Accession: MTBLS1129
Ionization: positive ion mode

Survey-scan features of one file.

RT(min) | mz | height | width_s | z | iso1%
10.60 | 832.584 | 2.8e5 | 2 | 1 | 38
10.60 | 139.987 | 2.8e5 | 4 | 1 | 4
10.60 | 798.545 | 2.2e5 | 1 | 1 | 34
10.60 | 782.851 | 1.1e5 | 1 | - | -
10.60 | 804.553 | 5.8e4 | 2 | 1 | 41
10.60 | 766.570 | 5.1e4 | 2 | - | -
10.60 | 723.495 | 4.1e4 | 1 | - | -
10.60 | 230.141 | 3.3e4 | 2 | - | -
10.60 | 349.182 | 3.1e4 | 2 | 1 | 13
10.60 | 666.483 | 2.5e4 | 1 | - | -
10.60 | 825.560 | 2.3e4 | 1 | 1 | 47
10.60 | 816.585 | 2.3e4 | 2 | 1 | 31
10.60 | 780.551 | 8.2e5 | 2 | 1 | 37
10.60 | 806.566 | 3.0e5 | 2 | 1 | 37
10.60 | 754.537 | 1.0e5 | 2 | 1 | 30
10.60 | 768.579 | 9.2e4 | 2 | - | -
10.60 | 756.551 | 7.3e4 | 1 | - | -
10.60 | 344.873 | 3.3e4 | 1 | - | -
10.60 | 239.966 | 2.8e4 | 2 | - | -
10.60 | 764.545 | 2.5e4 | 3 | 1 | 45
10.60 | 474.833 | 2.2e4 | 1 | - | -
10.61 | 760.586 | 6.8e6 | 2 | 1 | 33
10.61 | 758.567 | 2.4e6 | 2 | 1 | 35
10.61 | 703.577 | 2.4e6 | 2 | 1 | 35
10.61 | 786.600 | 2.1e6 | 2 | 1 | 36
10.61 | 810.596 | 7.8e5 | 2 | 1 | 36
10.61 | 371.266 | 3.1e5 | 2 | 2 | 41
10.61 | 399.768 | 3.0e5 | 2 | 2 | 43
10.61 | 732.554 | 2.4e5 | 2 | 1 | 31
10.61 | 760.863 | 2.3e5 | 2 | 1 | 12
10.61 | 214.918 | 2.0e5 | 2 | - | -
10.61 | 746.593 | 1.7e5 | 2 | 1 | 34
10.61 | 398.762 | 1.2e5 | 2 | 2 | 44
10.61 | 412.777 | 1.1e5 | 2 | 2 | 39
10.61 | 734.566 | 1.0e5 | 2 | - | -
10.61 | 744.578 | 1.0e5 | 2 | - | -
10.61 | 703.844 | 8.4e4 | 2 | 1 | 7
10.61 | 255.942 | 8.2e4 | 2 | - | -
10.61 | 758.849 | 7.2e4 | 2 | - | -
10.61 | 742.534 | 6.2e4 | 3 | - | -
10.61 | 752.555 | 4.9e4 | 2 | - | -
10.61 | 372.271 | 4.5e4 | 2 | 2 | 32
10.61 | 411.769 | 4.4e4 | 2 | 2 | 31
10.61 | 770.607 | 4.3e4 | 2 | 1 | 37
10.61 | 792.565 | 4.3e4 | 2 | 2 | 49
10.61 | 786.886 | 4.1e4 | 2 | - | -
10.61 | 424.777 | 4.0e4 | 2 | 2 | 48
10.61 | 506.358 | 4.0e4 | 2 | 1 | 24
10.61 | 761.083 | 3.8e4 | 1 | - | -
10.61 | 751.049 | 3.7e4 | 1 | 1 | 42
10.61 | 391.777 | 3.6e4 | 2 | 2 | 54
10.61 | 745.594 | 3.6e4 | 2 | - | -
10.61 | 779.556 | 3.4e4 | 1 | 2 | 69
10.61 | 321.210 | 3.3e4 | 2 | 1 | 17
10.61 | 776.555 | 3.3e4 | 2 | 1 | 35
10.61 | 464.748 | 3.2e4 | 2 | 2 | 51
10.61 | 836.610 | 3.0e4 | 2 | 1 | 34
10.61 | 718.574 | 2.9e4 | 2 | 1 | 46
10.61 | 319.193 | 2.8e4 | 2 | 1 | 21
10.61 | 795.601 | 2.4e4 | 2 | - | -
10.61 | 392.778 | 2.4e4 | 2 | - | -
10.61 | 232.927 | 2.4e4 | 2 | - | -
10.61 | 689.558 | 2.3e4 | 2 | 1 | 49
10.61 | 769.602 | 2.2e4 | 1 | - | -
10.61 | 791.560 | 2.1e4 | 1 | 2 | 66
10.61 | 724.524 | 2.6e5 | 2 | - | -
10.61 | 478.330 | 2.1e5 | 2 | 1 | 21
10.61 | 750.541 | 1.4e5 | 2 | - | -
10.61 | 504.344 | 8.9e4 | 2 | 1 | 22
10.61 | 772.608 | 7.1e4 | 3 | 1 | 37
10.61 | 813.682 | 5.4e4 | 2 | 1 | 44
10.61 | 184.072 | 4.9e4 | 2 | - | -
10.61 | 381.742 | 4.2e4 | 3 | 2 | 48
10.61 | 706.536 | 3.6e4 | 3 | 1 | 36
10.61 | 343.284 | 3.2e4 | 2 | 2 | 37
10.61 | 603.534 | 2.4e4 | 3 | 1 | 37
10.61 | 721.580 | 2.3e4 | 2 | - | -
10.61 | 502.292 | 2.3e4 | 2 | 1 | 23
10.61 | 730.538 | 2.3e4 | 3 | - | -
10.61 | 601.519 | 2.2e4 | 2 | 1 | 37
10.61 | 380.268 | 2.2e4 | 2 | 2 | 44
10.61 | 735.583 | 2.1e4 | 2 | 1 | 24
10.61 | 394.750 | 2.1e4 | 3 | 2 | 48
10.62 | 271.916 | 6.0e4 | 9 | - | -
10.62 | 230.889 | 5.6e4 | 7 | - | -
10.62 | 407.757 | 2.8e4 | 2 | 2 | 48
10.62 | 247.894 | 2.1e4 | 7 | - | -
10.62 | 379.250 | 2.7e4 | 2 | 2 | 43
10.62 | 287.888 | 2.4e4 | 4 | - | -
10.63 | 137.987 | 9.6e4 | 4 | 1 | 13
10.63 | 98.961 | 4.0e4 | 4 | - | -
10.63 | 163.989 | 2.3e4 | 3 | - | -
10.63 | 96.960 | 5.4e4 | 5 | - | -
10.63 | 230.138 | 3.3e4 | 5 | 1 | 17
10.63 | 165.986 | 2.6e4 | 3 | - | -
10.63 | 943.402 | 2.4e4 | 1 | 1 | 36
10.64 | 172.955 | 4.7e4 | 3 | - | -
10.64 | 131.928 | 2.7e4 | 3 | - | -
10.64 | 241.884 | 2.6e4 | 3 | - | -
10.64 | 174.953 | 2.1e4 | 3 | - | -
10.64 | 142.976 | 2.5e4 | 10 | - | -
10.65 | 113.963 | 3.1e5 | 31 | 1 | 3
10.65 | 124.086 | 4.6e4 | 5 | - | -
10.66 | 128.951 | 2.0e5 | 31 | 1 | 3
10.66 | 169.977 | 3.3e4 | 18 | - | -
10.66 | 89.507 | 4.4e4 | 8 | - | -
10.68 | 158.960 | 6.0e4 | 14 | - | -
10.68 | 81.520 | 2.1e4 | 8 | - | -
10.69 | 219.896 | 2.6e4 | 4 | - | -
10.70 | 130.967 | 1.9e5 | 13 | - | -
10.70 | 260.925 | 2.2e4 | 9 | - | -
10.71 | 125.987 | 1.9e5 | 17 | - | -
10.71 | 97.991 | 5.8e4 | 16 | - | -
10.74 | 171.992 | 2.2e4 | 20 | - | -
10.92 | 154.990 | 8.9e4 | 31 | - | -
11.00 | 84.960 | 7.2e5 | 1 | - | -
11.00 | 344.880 | 1.6e5 | 2 | - | -
11.00 | 298.046 | 6.4e4 | 2 | - | -
11.00 | 215.923 | 3.4e4 | 2 | - | -
11.01 | 141.959 | 1.8e5 | 40 | - | -
11.01 | 182.985 | 3.4e4 | 27 | - | -
11.01 | 200.995 | 2.3e4 | 31 | - | -
11.48 | 273.951 | 2.3e4 | 38 | - | -
11.48 | 236.070 | 2.5e4 | 11 | - | -
11.50 | 214.920 | 8.5e5 | 1 | 1 | 4
11.50 | 84.961 | 7.9e5 | 1 | 1 | 1
11.50 | 298.046 | 9.0e4 | 1 | - | -
11.50 | 88.953 | 2.2e4 | 1 | - | -
11.56 | 236.073 | 2.6e4 | 6 | - | -
11.75 | 236.070 | 2.7e4 | 15 | - | -
11.76 | 158.027 | 2.1e4 | 78 | - | -
11.85 | 236.073 | 2.8e4 | 3 | - | -
11.93 | 236.073 | 2.7e4 | 5 | - | -
